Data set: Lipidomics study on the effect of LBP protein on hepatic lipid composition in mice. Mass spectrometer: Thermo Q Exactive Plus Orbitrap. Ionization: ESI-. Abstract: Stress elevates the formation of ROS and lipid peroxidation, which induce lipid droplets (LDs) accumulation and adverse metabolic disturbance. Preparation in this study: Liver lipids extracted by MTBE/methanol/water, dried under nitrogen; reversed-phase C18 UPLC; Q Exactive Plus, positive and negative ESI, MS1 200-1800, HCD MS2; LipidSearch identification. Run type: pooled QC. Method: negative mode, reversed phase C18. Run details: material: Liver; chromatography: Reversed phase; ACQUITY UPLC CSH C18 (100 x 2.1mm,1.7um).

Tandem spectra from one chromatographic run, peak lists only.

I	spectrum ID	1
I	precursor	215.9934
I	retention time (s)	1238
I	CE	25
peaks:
"215.993","100";"144.008","2"

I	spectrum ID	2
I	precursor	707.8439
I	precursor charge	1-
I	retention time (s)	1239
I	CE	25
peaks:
"367.906","100";"299.919","61";"231.931","44";"112.984","29";
"435.897","18";"110.940","13";"623.463","12";"301.204","11";
"112.146","9"

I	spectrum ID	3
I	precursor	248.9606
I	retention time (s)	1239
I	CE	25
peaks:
"112.985","100"

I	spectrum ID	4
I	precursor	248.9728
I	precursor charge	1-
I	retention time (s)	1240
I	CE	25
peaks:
"248.973","100";"112.985","34"

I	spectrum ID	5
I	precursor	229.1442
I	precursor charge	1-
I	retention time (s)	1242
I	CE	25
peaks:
"229.144","100";"211.134","25";"160.975","17";"111.081","13"

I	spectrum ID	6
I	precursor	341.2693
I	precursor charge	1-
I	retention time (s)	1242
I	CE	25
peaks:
"75.007","100";"297.243","69";"283.263","52";"301.202","38";
"301.243","38";"341.271","26";"153.832","16";"128.152","16"

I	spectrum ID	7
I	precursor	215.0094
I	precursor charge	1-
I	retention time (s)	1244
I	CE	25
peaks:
"215.009","100";"214.960","1";"215.127","1";"215.048","1";
"215.058","1"

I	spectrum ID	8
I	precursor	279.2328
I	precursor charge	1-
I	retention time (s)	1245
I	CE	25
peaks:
"279.233","100";"227.885","7"

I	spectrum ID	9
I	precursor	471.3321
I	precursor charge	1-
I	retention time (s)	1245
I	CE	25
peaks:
"113.023","100";"112.984","93";"396.562","66";"151.634","65";
"110.563","60";"94.247","59"

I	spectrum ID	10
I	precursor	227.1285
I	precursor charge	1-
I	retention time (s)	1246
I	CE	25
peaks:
"158.978","100";"130.983","35";"183.139","30";"227.128","29";
"115.920","19";"165.127","9";"114.987","6";"209.117","5";
"126.904","5";"105.857","4"

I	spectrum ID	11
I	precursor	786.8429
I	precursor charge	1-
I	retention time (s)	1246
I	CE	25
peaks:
"242.943","100";"310.929","83";"174.956","73";"301.213","56";
"699.501","50";"558.410","42";"469.790","41";"472.655","40";
"318.931","39";"176.891","37"

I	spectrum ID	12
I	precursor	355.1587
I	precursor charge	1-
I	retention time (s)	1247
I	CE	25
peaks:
"355.157","100";"116.928","22";"152.125","19";"77.988","18";
"110.929","17"

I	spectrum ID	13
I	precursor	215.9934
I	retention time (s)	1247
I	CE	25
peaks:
"215.993","100";"157.862","6";"144.008","2";"125.873","2"

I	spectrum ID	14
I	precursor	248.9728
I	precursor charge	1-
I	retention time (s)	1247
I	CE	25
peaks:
"248.973","100";"112.985","28"

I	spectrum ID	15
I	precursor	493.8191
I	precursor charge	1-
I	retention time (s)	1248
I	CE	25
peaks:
"401.804","100";"301.236","87";"301.204","66";"308.679","59";
"258.325","59"

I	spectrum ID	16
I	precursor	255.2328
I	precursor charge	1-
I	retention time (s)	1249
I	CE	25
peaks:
"255.232","100";"186.928","10"

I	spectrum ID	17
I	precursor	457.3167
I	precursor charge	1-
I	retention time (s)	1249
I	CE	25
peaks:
"83.049","100";"301.232","57";"457.320","55";"110.937","43";
"99.008","42";"225.139","38";"253.929","36"

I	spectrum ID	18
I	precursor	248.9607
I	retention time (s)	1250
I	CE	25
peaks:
"112.985","100"

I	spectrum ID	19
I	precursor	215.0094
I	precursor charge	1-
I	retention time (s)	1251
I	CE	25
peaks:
"215.009","100";"215.128","1";"215.048","1";"215.057","1";
"214.960","1"

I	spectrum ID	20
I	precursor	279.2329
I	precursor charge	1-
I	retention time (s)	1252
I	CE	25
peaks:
"279.233","100";"235.170","4"

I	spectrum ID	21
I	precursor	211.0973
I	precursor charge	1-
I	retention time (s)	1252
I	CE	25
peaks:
"211.096","100";"167.107","67";"167.143","67";"167.070","22";
"139.112","21";"144.899","18";"151.003","16";"110.941","14"

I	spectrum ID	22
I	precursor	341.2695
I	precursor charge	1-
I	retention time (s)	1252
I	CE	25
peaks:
"75.008","100";"297.243","51";"283.264","35";"341.270","32";
"230.831","20";"334.966","17";"335.744","16";"183.132","14"

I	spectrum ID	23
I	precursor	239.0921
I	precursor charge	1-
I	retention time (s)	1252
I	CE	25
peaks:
"239.093","100";"102.955","85";"195.139","65";"195.176","32";
"176.129","26"

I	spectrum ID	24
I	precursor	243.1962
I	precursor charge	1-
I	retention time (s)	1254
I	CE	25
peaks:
"174.955","100";"243.198","47";"146.960","25";"225.149","14";
"200.057","7";"110.024","6";"110.936","6";"149.880","5"

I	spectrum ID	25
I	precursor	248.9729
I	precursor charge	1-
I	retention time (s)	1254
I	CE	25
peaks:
"248.973","100";"112.985","18"

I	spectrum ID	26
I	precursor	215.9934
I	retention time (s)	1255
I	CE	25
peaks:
"215.993","100";"144.008","2";"157.862","2";"125.872","1"

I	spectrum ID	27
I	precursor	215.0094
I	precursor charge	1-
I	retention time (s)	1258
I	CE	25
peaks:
"215.009","100";"215.128","1";"214.959","1";"215.057","1";
"215.048","1"

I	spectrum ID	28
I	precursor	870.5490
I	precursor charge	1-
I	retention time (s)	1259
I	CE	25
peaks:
"112.985","100";"168.037","26";"301.220","24";"107.110","22";
"750.633","21";"272.235","20";"87.873","20";"419.874","19"

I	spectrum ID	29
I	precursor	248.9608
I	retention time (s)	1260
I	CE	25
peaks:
"112.985","100"

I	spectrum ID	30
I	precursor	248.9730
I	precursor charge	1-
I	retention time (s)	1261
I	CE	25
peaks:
"248.973","100";"112.985","11"

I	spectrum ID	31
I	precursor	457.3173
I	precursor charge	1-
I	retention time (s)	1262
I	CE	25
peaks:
"301.212","100";"83.049","98";"457.321","61";"170.972","47"

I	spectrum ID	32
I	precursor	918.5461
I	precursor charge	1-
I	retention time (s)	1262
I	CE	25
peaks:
"112.985","100";"301.214","63";"673.425","62";"330.245","62";
"283.969","59";"437.245","57"

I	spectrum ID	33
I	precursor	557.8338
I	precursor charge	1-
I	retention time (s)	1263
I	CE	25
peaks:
"301.227","100";"395.970","86";"497.006","74";"312.068","74";
"164.000","73"

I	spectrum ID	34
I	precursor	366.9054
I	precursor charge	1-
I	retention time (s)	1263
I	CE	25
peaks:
"231.851","100";"133.486","66";"200.242","65";"77.968","63"

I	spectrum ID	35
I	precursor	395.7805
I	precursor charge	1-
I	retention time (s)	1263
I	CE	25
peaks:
"301.221","100";"227.268","90";"227.246","51";"98.273","46";
"97.463","41";"104.735","39"

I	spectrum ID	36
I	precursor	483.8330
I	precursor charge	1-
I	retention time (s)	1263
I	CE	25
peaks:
"228.459","100";"301.226","69";"191.287","49";"199.354","46";
"275.656","45";"78.510","43";"77.280","41"

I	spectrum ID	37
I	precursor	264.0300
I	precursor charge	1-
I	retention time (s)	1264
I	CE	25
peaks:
"220.038","100";"110.929","89";"158.820","78";"262.254","75"

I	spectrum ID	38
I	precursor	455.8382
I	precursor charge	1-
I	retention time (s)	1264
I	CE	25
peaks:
"318.462","100";"400.805","98";"85.601","96";"259.788","92";
"125.709","91";"381.933","88";"308.392","85";"244.604","84"

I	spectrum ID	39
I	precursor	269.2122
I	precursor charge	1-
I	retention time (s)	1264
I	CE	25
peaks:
"269.212","100";"225.223","4"

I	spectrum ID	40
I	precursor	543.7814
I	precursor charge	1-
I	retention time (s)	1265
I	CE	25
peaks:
"81.747","100";"110.938","100";"402.774","98"

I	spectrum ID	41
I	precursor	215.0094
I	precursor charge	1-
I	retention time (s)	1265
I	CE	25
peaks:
"215.009","100";"214.960","1";"215.127","1"

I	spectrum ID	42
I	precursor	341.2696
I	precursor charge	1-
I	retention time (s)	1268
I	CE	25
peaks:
"75.008","100";"297.243","50";"283.263","41";"341.272","29";
"281.085","22";"196.992","16";"114.155","16";"265.279","15"

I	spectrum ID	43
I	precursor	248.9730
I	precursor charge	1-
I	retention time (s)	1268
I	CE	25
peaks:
"248.973","100";"112.985","10";"154.973","1"

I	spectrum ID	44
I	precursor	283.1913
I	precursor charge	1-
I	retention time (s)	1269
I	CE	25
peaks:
"283.194","100";"265.181","21";"237.931","13";"239.202","12"

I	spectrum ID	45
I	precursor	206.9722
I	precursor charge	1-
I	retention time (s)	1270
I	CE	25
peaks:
"162.982","100";"206.973","42";"118.992","16";"164.894","8";
"121.029","7";"163.003","7";"163.075","6";"139.007","5";
"163.039","4";"135.081","4"

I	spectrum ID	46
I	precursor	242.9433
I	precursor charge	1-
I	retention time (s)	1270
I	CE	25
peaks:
"174.955","100";"146.960","27";"228.987","7";"225.112","5";
"110.023","5";"225.150","5";"200.055","4"

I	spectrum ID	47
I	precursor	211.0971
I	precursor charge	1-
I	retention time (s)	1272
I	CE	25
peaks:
"211.097","100";"167.107","50";"167.143","48";"157.021","19";
"139.111","18";"110.936","17";"176.088","17";"182.954","16"

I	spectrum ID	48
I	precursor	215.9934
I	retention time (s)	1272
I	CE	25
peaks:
"215.993","100";"144.008","2"

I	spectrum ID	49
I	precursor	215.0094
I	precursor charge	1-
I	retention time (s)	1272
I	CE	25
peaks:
"215.009","100";"215.058","1";"215.128","1";"215.048","1";
"214.961","1";"214.970","1"

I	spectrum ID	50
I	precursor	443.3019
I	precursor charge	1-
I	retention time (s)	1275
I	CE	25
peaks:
"113.023","100";"227.355","67";"301.224","43";"139.745","28";
"279.659","25";"98.267","22";"147.865","21";"141.770","20";
"169.247","19"

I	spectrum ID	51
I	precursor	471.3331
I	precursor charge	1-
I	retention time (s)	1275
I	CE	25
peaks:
"113.023","100";"332.392","97";"260.937","83";"163.890","77"

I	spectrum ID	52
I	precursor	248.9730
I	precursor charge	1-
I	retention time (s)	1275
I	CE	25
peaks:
"248.973","100";"112.985","7";"154.973","1"

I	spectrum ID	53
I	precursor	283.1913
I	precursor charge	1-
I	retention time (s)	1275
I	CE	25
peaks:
"283.193","100";"265.181","24";"221.190","13";"79.002","10"

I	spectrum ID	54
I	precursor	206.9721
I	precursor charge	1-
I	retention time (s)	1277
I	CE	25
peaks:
"162.982","100";"206.972","55";"118.992","12";"163.112","7";
"121.029","5";"163.076","5";"164.896","4";"163.003","4"

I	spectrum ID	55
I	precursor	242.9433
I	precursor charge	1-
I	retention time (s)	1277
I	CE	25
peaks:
"174.955","100";"146.961","23";"225.149","7";"200.056","5";
"228.983","4";"110.023","3"

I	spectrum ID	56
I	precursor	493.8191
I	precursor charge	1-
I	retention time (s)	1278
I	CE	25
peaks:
"227.827","100";"401.810","67";"395.406","51";"301.236","43";
"89.015","42"

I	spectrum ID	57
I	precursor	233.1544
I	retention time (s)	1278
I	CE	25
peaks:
"233.154","100";"159.066","15";"188.942","12";"116.920","7";
"97.065","6";"176.943","4";"145.922","4";"164.926","3";
"189.055","3";"109.056","3"

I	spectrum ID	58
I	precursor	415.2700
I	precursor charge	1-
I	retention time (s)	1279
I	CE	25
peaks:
"113.023","100";"279.232","74";"301.218","63";"229.159","57";
"106.027","31";"311.898","29";"301.176","29"

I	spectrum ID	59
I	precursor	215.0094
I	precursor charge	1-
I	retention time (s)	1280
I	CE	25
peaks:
"215.009","100";"215.058","1";"215.128","1";"215.048","1";
"214.970","1";"214.961","1"

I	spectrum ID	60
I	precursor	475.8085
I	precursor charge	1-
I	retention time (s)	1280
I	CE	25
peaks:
"401.808","100";"475.807","61";"441.231","28";"166.938","28"
